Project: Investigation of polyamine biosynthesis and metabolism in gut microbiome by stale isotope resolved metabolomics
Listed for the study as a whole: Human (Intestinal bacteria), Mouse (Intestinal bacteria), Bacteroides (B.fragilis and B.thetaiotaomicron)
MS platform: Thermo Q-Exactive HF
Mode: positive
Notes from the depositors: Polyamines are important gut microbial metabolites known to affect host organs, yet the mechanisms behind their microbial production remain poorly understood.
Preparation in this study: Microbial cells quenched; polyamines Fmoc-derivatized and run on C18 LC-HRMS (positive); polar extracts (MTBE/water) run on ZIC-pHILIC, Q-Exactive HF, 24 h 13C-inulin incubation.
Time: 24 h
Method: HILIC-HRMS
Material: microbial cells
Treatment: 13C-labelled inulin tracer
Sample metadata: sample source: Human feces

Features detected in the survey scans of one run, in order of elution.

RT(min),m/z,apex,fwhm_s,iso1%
12.71,133.028,7.4e5,4,-
12.71,168.990,3.5e5,11,6
12.75,74.061,2.2e6,3,-
12.75,521.155,6.9e5,16,22
12.75,117.102,2.2e5,18,-
12.78,74.097,2.4e6,17,-
12.85,74.061,2.3e6,3,-
12.88,134.118,3.0e5,16,8
12.88,237.071,2.0e5,11,-
12.89,234.061,2.9e5,11,-
12.89,136.022,1.5e6,18,-
12.90,203.150,1.8e6,15,-
12.94,133.086,1.0e6,4,-
12.96,205.155,2.4e5,10,-
12.96,189.135,2.3e5,19,-
12.96,104.071,7.1e5,12,-
13.00,80.050,2.3e6,12,-
13.00,101.060,7.0e5,22,-
13.05,80.050,2.4e6,3,-
13.05,101.060,5.4e5,2,-
13.05,88.076,4.7e5,24,-
13.09,73.065,2.6e6,2,5
13.09,136.021,1.8e6,5,-
13.09,133.086,1.7e6,2,-
13.09,101.060,8.4e5,4,6
13.09,139.112,8.1e5,60,-
13.09,143.107,4.2e5,10,-
13.09,122.081,4.1e5,53,-
13.09,246.127,3.6e5,30,29
13.09,99.081,2.8e5,2,-
13.09,127.112,2.7e5,79,-
13.10,104.071,1.1e6,2,-
13.10,60.045,1.0e6,3,4
13.10,88.076,6.4e5,4,-
13.10,148.060,4.5e5,30,-
13.10,79.022,3.2e5,2,-
13.10,147.113,2.9e5,19,-
13.10,247.130,2.6e5,30,35
13.12,74.097,2.3e6,2,-
13.12,104.071,7.9e5,4,-
13.12,60.045,6.6e5,4,-
13.15,133.086,8.1e5,1,-
13.15,74.097,1.6e6,4,-
13.20,313.015,6.5e5,10,9
13.20,230.150,6.1e5,19,-
13.21,133.086,1.0e6,4,-
13.21,101.060,4.5e5,2,6
13.22,136.021,1.6e6,11,-
13.22,133.584,4.3e5,5,-
13.22,152.127,2.5e5,7,-
13.22,201.645,2.1e5,21,-
13.30,133.584,5.8e5,6,-
13.32,216.658,3.5e5,14,-
13.32,256.176,2.6e5,24,13
13.32,239.139,2.4e5,65,-
13.33,136.021,1.6e6,2,-
13.34,151.625,2.2e6,14,14
13.34,266.161,1.0e6,15,13
13.34,60.045,9.0e5,6,-
13.34,186.124,6.6e5,14,-
13.34,145.122,3.5e5,8,-
13.36,101.060,5.8e5,10,-
13.38,136.021,1.4e6,3,-
13.40,179.128,2.9e5,17,-
13.40,80.050,2.6e6,20,-
13.40,74.097,2.5e6,5,-
13.41,73.065,2.3e6,7,-
13.41,136.021,1.6e6,7,-
13.41,133.086,1.6e6,15,7
13.41,60.045,7.6e5,6,-
13.41,101.060,7.4e5,7,-
13.41,145.122,3.3e5,2,-
13.42,255.158,3.6e5,22,-
13.46,145.122,2.4e5,2,-
13.48,74.061,2.4e6,3,-
13.48,190.163,4.0e5,15,12
13.50,88.076,5.9e5,16,6
13.50,144.138,2.1e5,23,-
13.54,133.086,1.7e6,2,-
13.54,136.021,1.4e6,11,-
13.54,104.071,9.4e5,10,-
13.54,60.045,8.3e5,12,-
13.54,101.060,8.0e5,4,6
13.55,145.122,3.8e5,5,-
13.55,143.107,3.4e5,50,9
13.59,145.122,3.2e5,2,-
13.61,101.060,5.4e5,3,-
13.64,145.122,3.0e5,2,-
13.65,133.086,1.5e6,5,-
13.65,104.071,7.7e5,7,-
13.65,250.038,3.9e5,14,-
13.69,85.077,2.6e5,4,-
13.70,191.139,2.4e5,10,-
13.71,134.100,4.1e5,3,-
13.71,70.066,3.7e5,2,-
13.72,74.097,2.7e6,13,-
13.72,101.060,6.7e5,7,-
13.72,88.076,5.9e5,5,-
13.72,117.102,2.1e5,22,-
13.73,136.021,1.4e6,6,-
13.73,167.074,5.7e5,12,-
13.74,115.087,1.5e6,5,-
13.74,133.086,8.2e5,2,-
13.75,134.101,7.0e5,2,-
13.78,133.086,1.0e6,4,-
13.81,60.045,5.1e5,2,-
13.81,136.021,1.3e6,2,-
13.82,74.097,2.4e6,4,-
13.82,104.071,6.3e5,7,-
13.82,145.122,4.3e5,57,-
13.82,137.110,3.3e5,8,-
13.82,90.092,2.4e5,18,-
13.84,60.045,5.3e5,1,-
13.86,115.087,1.9e6,16,6
13.86,249.191,1.7e6,13,-
13.86,136.021,1.4e6,4,-
13.86,251.198,1.2e6,13,-
13.86,188.176,1.1e6,109,-
13.86,114.055,8.4e5,12,-
13.86,60.045,7.5e5,5,-
13.86,70.066,7.3e5,9,-
13.86,252.201,6.0e5,13,-
13.86,253.204,5.9e5,13,-
13.86,101.060,5.8e5,7,-
13.86,146.165,4.9e5,9,-
13.86,158.165,4.6e5,82,13
13.86,160.172,2.8e5,34,15
13.87,250.194,1.5e6,13,-
13.87,134.100,9.8e5,4,-
13.87,85.077,8.0e5,16,6
13.87,148.172,4.4e5,9,-
13.87,254.208,3.3e5,13,24
13.87,155.079,2.8e5,18,-
13.87,344.185,2.8e5,15,-
13.88,74.097,2.3e6,4,-
13.88,104.071,6.2e5,6,-
13.94,136.021,1.5e6,5,-
13.94,60.045,7.2e5,4,-
13.94,102.125,2.2e5,2,-
13.94,73.065,2.5e6,8,-
13.94,133.086,1.3e6,3,-
13.94,101.060,6.0e5,5,-
13.97,133.086,1.7e6,1,-
13.97,60.045,9.8e5,6,-
13.97,101.060,8.1e5,7,5
13.97,104.071,7.6e5,11,5
13.97,88.076,6.9e5,23,-
13.98,73.065,1.7e6,3,-
13.99,133.086,1.2e6,2,-
13.99,130.602,3.3e5,15,-
14.00,136.021,1.4e6,3,-
14.00,243.145,4.2e5,19,10
14.00,216.134,4.1e5,32,-
14.04,136.021,1.4e6,2,-
14.04,73.065,1.3e6,2,-
14.06,136.021,1.0e6,1,-
14.06,74.061,1.8e6,1,-
14.06,133.584,3.5e5,6,-
14.07,133.086,1.1e6,4,-
14.08,60.045,5.9e5,3,3
14.10,136.021,1.3e6,3,-
14.12,133.086,1.2e6,6,-
14.13,74.097,2.1e6,8,-
14.13,60.045,6.5e5,3,-
14.13,115.087,6.1e5,3,-
14.13,86.097,5.7e5,12,-
14.17,136.021,1.2e6,5,-
14.17,86.097,5.4e5,11,-
14.18,115.087,4.1e5,5,-
14.22,60.045,5.1e5,1,-
14.22,114.055,2.0e5,10,-
14.23,74.061,2.3e6,2,-
14.24,133.584,6.6e5,18,-
14.24,74.097,2.4e6,7,-
14.24,60.045,7.5e5,5,-
14.24,104.071,7.0e5,12,-
14.24,101.060,6.5e5,2,-
14.28,136.021,1.4e6,6,-
14.28,266.161,1.4e6,20,11
14.28,161.128,1.1e6,19,-
14.28,189.134,5.0e5,18,-
14.28,270.156,3.2e5,26,-
14.31,80.050,2.4e6,13,-
14.32,73.065,1.9e6,23,-
14.32,72.081,1.2e6,8,-
14.32,101.060,6.1e5,5,-
14.34,139.112,6.5e5,31,-
14.38,72.081,1.9e6,3,4
14.38,319.161,5.1e5,19,-
14.38,132.113,4.1e5,2,-
14.38,260.197,3.2e5,14,17
14.39,136.021,1.3e6,5,-
14.41,74.061,2.3e6,4,-
14.41,72.081,1.2e6,3,-
14.41,132.113,6.0e5,2,-
14.42,136.021,1.6e6,2,-
14.47,72.081,1.9e6,1,-
14.47,136.021,1.7e6,3,-
14.47,115.087,2.9e5,1,-
14.48,132.113,1.4e6,3,-
14.48,139.112,8.5e5,30,-
14.48,60.045,8.0e5,7,-
14.48,104.071,7.9e5,9,6
14.48,101.060,5.9e5,5,-
14.48,88.076,5.4e5,38,-
14.48,99.092,2.6e5,19,-
14.48,148.060,2.5e5,39,-
14.52,74.061,2.3e6,2,-
14.52,136.021,1.4e6,5,-
14.56,72.081,1.0e6,4,-
14.56,166.072,2.5e5,25,10
14.57,73.065,1.9e6,21,-
14.57,101.060,6.3e5,8,-
14.57,246.181,3.4e5,14,12
14.58,132.113,2.3e6,13,7
14.58,115.087,6.4e5,9,-
14.58,104.071,5.9e5,2,-
14.62,74.061,2.1e6,3,-
14.62,80.050,1.6e6,2,-
14.64,101.060,4.2e5,1,-
14.66,74.097,2.0e6,5,-
14.69,228.145,7.3e5,22,-
14.70,101.060,4.5e5,4,-
14.70,84.081,1.1e6,2,-
14.71,74.097,2.5e6,5,-
14.71,104.071,7.1e5,14,-
14.71,60.045,6.8e5,7,-
14.73,101.060,3.8e5,2,-
14.73,132.113,1.7e6,3,-
14.75,84.081,2.3e6,2,-
14.75,128.071,1.1e6,2,-
14.76,60.045,5.5e5,1,-
14.78,84.081,2.6e6,2,-
14.78,255.097,2.5e6,17,13
14.78,132.113,1.5e6,4,-
14.78,136.021,1.5e6,11,-
14.78,123.055,1.4e6,17,7
14.78,260.114,1.3e6,17,-
14.78,265.131,5.6e5,18,11
14.78,115.087,5.3e5,8,-
14.78,264.127,3.0e5,18,-
14.78,263.124,2.6e5,18,-
14.79,101.060,5.6e5,4,-
14.79,259.111,3.7e5,18,-
14.79,129.102,2.2e5,2,-
14.81,99.092,1.1e6,2,-
14.82,80.050,2.3e6,3,-
14.82,74.097,2.2e6,3,-
14.82,73.065,1.8e6,4,-
14.82,152.129,4.6e5,3,-
14.82,88.076,4.4e5,3,-
14.82,116.071,4.2e5,17,-
14.82,103.123,3.0e5,8,-
14.82,85.085,4.3e5,4,-
14.85,150.123,2.5e5,3,-
14.85,102.092,2.5e6,5,-
14.87,147.106,3.9e5,4,-
14.87,130.050,2.6e5,6,-
14.87,80.050,1.7e6,1,-
14.88,73.065,2.6e6,4,-
14.88,74.097,2.5e6,4,-
14.88,133.086,1.6e6,33,-
14.88,60.045,8.0e5,7,3
14.88,88.095,6.8e5,7,12
14.88,100.076,6.1e5,20,-
14.88,85.065,2.8e5,15,-
14.89,135.103,3.8e5,3,-
14.91,74.097,2.2e6,1,-
14.91,131.090,1.8e6,4,-
14.91,129.102,1.6e6,4,-
14.91,358.200,1.5e6,18,14
14.91,148.172,1.2e6,19,-
14.91,139.112,7.8e5,3,-
14.91,410.188,5.0e5,14,29
14.91,412.195,4.6e5,14,24
14.91,82.066,2.5e5,7,-
14.91,132.084,2.4e5,17,-
14.93,146.165,1.1e6,2,-
14.93,147.119,8.8e5,13,-
14.93,130.091,2.3e5,6,-
14.93,135.103,4.3e5,2,-
14.97,74.061,2.3e6,3,-
14.97,146.165,8.3e5,2,-
14.98,151.126,2.5e6,14,-
14.98,129.102,1.7e6,9,7
14.98,293.218,1.0e6,14,12
14.98,148.110,9.3e5,13,9
14.98,169.095,8.3e5,18,-
14.98,135.103,5.8e5,6,9
14.98,132.093,5.2e5,13,-
15.00,152.129,2.6e6,14,9
15.00,134.100,6.0e5,13,-
15.00,149.117,3.8e5,15,-
15.00,148.118,2.6e5,13,-
15.02,60.045,6.5e5,8,-
15.02,88.095,6.4e5,6,-
15.02,147.117,6.2e5,11,-
15.02,86.088,3.7e5,18,-
15.02,74.061,2.6e6,3,-
15.03,147.107,6.6e5,6,-
15.03,147.064,2.1e5,2,-
15.07,136.021,1.7e6,7,-
15.07,146.165,7.2e5,7,-
15.07,150.123,6.9e5,14,-
15.07,135.103,4.6e5,3,9
15.07,285.167,4.1e5,21,14
15.07,174.124,2.8e5,11,-
15.07,130.091,2.1e5,3,-
15.07,130.050,2.1e5,6,-
15.07,80.050,2.7e6,9,-
15.07,74.097,2.3e6,1,-
15.07,101.060,8.0e5,5,-
15.07,117.102,4.4e5,24,-
15.07,147.161,2.7e5,13,-
15.09,74.097,1.4e6,3,-
15.09,131.090,1.2e6,4,-
15.10,73.065,1.1e6,3,-
15.12,135.103,2.0e5,3,-
15.13,407.162,4.0e5,8,15
15.13,147.108,2.6e5,5,-
15.14,99.092,2.2e6,6,-
15.15,129.102,5.3e5,3,-
15.17,73.065,1.7e6,4,-
15.17,101.060,5.6e5,3,-
15.17,139.112,5.6e5,4,-
15.17,521.107,4.1e5,7,19
15.22,74.061,2.5e6,2,-
15.22,80.050,2.3e6,8,-
15.22,136.021,1.2e6,4,-
15.22,261.057,2.7e5,9,-
15.23,73.065,2.1e6,7,-
15.23,88.076,4.5e5,3,-
15.26,149.005,7.0e5,11,-
15.26,60.045,6.8e5,3,4
15.26,101.060,6.8e5,5,-
15.26,139.112,6.3e5,15,-
15.26,279.976,3.5e5,12,-
15.29,317.192,7.2e5,9,12
15.30,136.021,1.4e6,6,-
15.33,74.061,2.4e6,4,-
15.33,80.050,1.9e6,5,-
15.33,130.097,4.6e5,3,-
15.36,136.021,1.2e6,4,-
15.38,60.045,5.4e5,2,-
15.38,84.081,2.7e6,2,-
15.38,130.097,1.4e6,3,-
15.40,129.113,2.6e5,3,-
15.40,112.087,4.6e5,2,-
15.40,70.066,3.7e5,3,-
15.41,74.061,2.5e6,4,-
15.41,80.050,2.1e6,3,-
15.43,112.087,1.0e6,2,-
15.44,70.066,9.5e5,2,-
15.45,80.050,2.1e6,1,-
15.45,73.065,1.9e6,9,-
15.45,136.021,1.7e6,5,-
15.45,60.045,6.5e5,6,-
15.45,171.149,1.7e6,52,-
15.45,133.086,1.3e6,7,7
15.45,112.087,1.1e6,1,-
15.45,149.977,4.4e5,54,6
15.45,143.107,3.9e5,91,-
15.45,145.122,3.7e5,99,-
15.45,116.017,2.9e5,14,-
15.45,122.081,2.7e5,14,-
15.45,135.101,2.1e5,12,-
15.46,139.112,8.0e5,6,11
15.46,371.101,6.6e5,3,28
15.46,239.139,2.2e5,21,-
15.48,84.081,2.1e6,4,-
15.48,73.065,1.5e6,3,-
15.49,112.087,1.5e6,3,-
15.49,70.066,1.2e6,2,-
15.49,174.087,3.4e5,6,-
15.51,175.110,2.5e5,5,-
15.52,60.045,5.6e5,4,-
15.52,70.066,1.5e6,1,-
15.52,136.021,1.1e6,3,-
15.53,73.065,1.2e6,3,-
15.56,73.065,1.2e6,1,-
15.57,133.107,5.2e5,6,-
15.57,84.081,1.7e6,3,-
15.57,173.103,1.2e6,18,8
15.57,128.071,1.1e6,8,-
15.57,146.165,9.4e5,1,-
15.57,104.071,5.8e5,5,-
15.57,158.165,5.6e5,9,12
15.57,160.172,3.0e5,25,15
15.57,134.111,2.9e5,8,-
15.57,114.055,2.6e5,14,-
15.57,103.123,2.2e5,2,-
15.57,83.061,2.2e5,2,-
15.58,176.116,1.0e6,19,4
15.58,386.206,5.7e5,18,14
15.59,178.129,2.6e6,17,-
15.59,179.132,1.5e6,17,-
15.59,145.108,1.0e6,7,-
15.59,60.045,6.6e5,8,-
15.59,133.107,4.5e5,5,-
15.59,181.139,2.5e5,17,-
